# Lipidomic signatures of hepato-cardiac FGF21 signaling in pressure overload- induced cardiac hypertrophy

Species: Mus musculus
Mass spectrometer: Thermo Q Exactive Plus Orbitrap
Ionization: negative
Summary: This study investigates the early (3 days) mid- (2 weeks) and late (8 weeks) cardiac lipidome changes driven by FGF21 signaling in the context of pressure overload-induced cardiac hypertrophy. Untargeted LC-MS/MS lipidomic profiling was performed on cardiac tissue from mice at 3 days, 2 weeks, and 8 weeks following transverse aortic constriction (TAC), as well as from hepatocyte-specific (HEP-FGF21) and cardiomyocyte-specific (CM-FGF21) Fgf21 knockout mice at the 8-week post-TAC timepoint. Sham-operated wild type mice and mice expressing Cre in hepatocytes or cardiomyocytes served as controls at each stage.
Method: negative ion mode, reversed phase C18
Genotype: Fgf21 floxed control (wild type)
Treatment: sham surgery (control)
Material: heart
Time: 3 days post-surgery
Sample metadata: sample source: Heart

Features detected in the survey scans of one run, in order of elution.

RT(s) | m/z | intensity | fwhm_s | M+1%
808 | 904.5174 | 1.1e5 | 7 | -
808 | 822.6034 | 1.1e5 | 8 | 49
808 | 223.0195 | 8.1e4 | 43 | -
808 | 785.5909 | 8.0e4 | 10 | -
808 | 565.0490 | 7.8e4 | 51 | -
808 | 631.5428 | 7.7e4 | 7 | -
808 | 790.5974 | 7.6e4 | 7 | -
808 | 236.9954 | 7.0e4 | 48 | -
808 | 525.0370 | 6.9e4 | 8 | -
808 | 336.9935 | 6.3e4 | 23 | -
809 | 870.6613 | 6.8e4 | 5 | -
809 | 173.0444 | 6.5e4 | 7 | -
809 | 187.9772 | 6.3e4 | 6 | -
809 | 591.0286 | 6.3e4 | 69 | -
810 | 453.0184 | 8.2e4 | 19 | -
810 | 255.0262 | 8.0e4 | 182 | -
810 | 221.0240 | 7.6e4 | 7 | -
810 | 693.0382 | 7.3e4 | 59 | -
810 | 269.0057 | 6.4e4 | 31 | -
811 | 844.6438 | 1.9e5 | 6 | -
811 | 700.6113 | 1.3e5 | 3 | -
811 | 579.0283 | 1.2e5 | 52 | -
811 | 918.6241 | 9.8e4 | 8 | -
811 | 421.0123 | 8.9e4 | 220 | -
811 | 473.0050 | 8.3e4 | 32 | -
811 | 695.0539 | 7.3e4 | 13 | -
811 | 185.0021 | 6.8e4 | 33 | -
811 | 252.9906 | 6.8e4 | 29 | -
811 | 457.0316 | 6.7e4 | 9 | -
811 | 651.0283 | 6.6e4 | 18 | -
811 | 433.0488 | 6.3e4 | 74 | -
811 | 201.1124 | 6.2e4 | 9 | -
811 | 271.0214 | 7.8e4 | 6 | -
811 | 619.0216 | 6.9e4 | 87 | -
811 | 559.0412 | 6.5e4 | 36 | -
812 | 643.0410 | 7.1e4 | 81 | -
812 | 215.0131 | 6.6e4 | 181 | -
812 | 631.0414 | 6.4e4 | 3 | -
812 | 178.9767 | 6.3e4 | 21 | -
812 | 535.0222 | 6.3e4 | 77 | -
813 | 686.5771 | 1.4e5 | 3 | -
813 | 203.9402 | 1.2e5 | 113 | -
813 | 850.6105 | 8.7e4 | 8 | -
813 | 477.0381 | 8.1e4 | 16 | -
813 | 190.9928 | 7.6e4 | 240 | -
813 | 389.0062 | 7.4e4 | 68 | -
813 | 485.0249 | 7.2e4 | 73 | -
813 | 451.0029 | 6.9e4 | 70 | -
813 | 929.5214 | 6.6e4 | 3 | -
813 | 1008.5708 | 6.2e4 | 8 | -
814 | 903.5065 | 1.5e5 | 4 | 58
814 | 784.5883 | 1.4e5 | 8 | -
814 | 854.5026 | 1.3e5 | 4 | 80
814 | 883.6930 | 1.1e5 | 4 | 66
814 | 974.6165 | 8.8e4 | 7 | 74
814 | 449.0237 | 7.4e4 | 222 | -
814 | 877.6292 | 6.9e4 | 5 | -
814 | 928.6278 | 6.5e4 | 8 | -
814 | 467.0143 | 6.5e4 | 65 | -
814 | 593.0439 | 6.4e4 | 18 | -
814 | 182.9864 | 6.3e4 | 12 | -
814 | 872.6177 | 2.7e5 | 3 | 70
814 | 220.8868 | 2.6e5 | 8 | -
814 | 816.5934 | 2.1e5 | 5 | 49
814 | 222.8839 | 1.9e5 | 5 | -
814 | 870.6246 | 1.3e5 | 19 | -
814 | 1009.5694 | 1.2e5 | 8 | 62
814 | 569.0244 | 9.7e4 | 39 | -
814 | 607.0597 | 6.2e4 | 10 | -
815 | 769.6237 | 1.6e5 | 3 | 47
815 | 561.0371 | 9.1e4 | 19 | -
815 | 245.0041 | 7.5e4 | 7 | -
815 | 174.9977 | 6.2e4 | 64 | -
816 | 816.5507 | 1.1e5 | 3 | -
816 | 399.0268 | 6.8e4 | 168 | -
816 | 743.6086 | 2.1e5 | 5 | 44
816 | 391.0022 | 1.2e5 | 77 | -
816 | 277.0109 | 6.8e4 | 55 | -
817 | 832.6103 | 1.8e5 | 12 | -
817 | 936.6719 | 1.2e5 | 6 | 53
817 | 194.9879 | 1.1e5 | 38 | -
817 | 481.0301 | 6.7e4 | 56 | -
818 | 750.5571 | 2.3e5 | 4 | -
818 | 160.9727 | 1.9e5 | 38 | -
818 | 910.6561 | 1.5e5 | 6 | 41
818 | 180.9884 | 1.4e5 | 78 | -
818 | 1213.7679 | 1.1e5 | 8 | 58
818 | 353.0048 | 9.3e4 | 83 | -
818 | 369.0361 | 9.2e4 | 129 | -
818 | 615.0462 | 8.8e4 | 28 | -
818 | 547.0217 | 8.5e4 | 71 | -
818 | 545.0258 | 7.6e4 | 69 | -
818 | 271.0013 | 6.9e4 | 81 | -
818 | 567.0281 | 6.4e4 | 21 | -
818 | 465.0551 | 6.2e4 | 8 | -
819 | 483.0456 | 8.5e4 | 62 | -
819 | 255.0062 | 6.8e4 | 21 | -
819 | 515.0519 | 6.7e4 | 53 | -
819 | 647.0531 | 6.3e4 | 50 | -
819 | 413.0260 | 6.2e4 | 59 | -
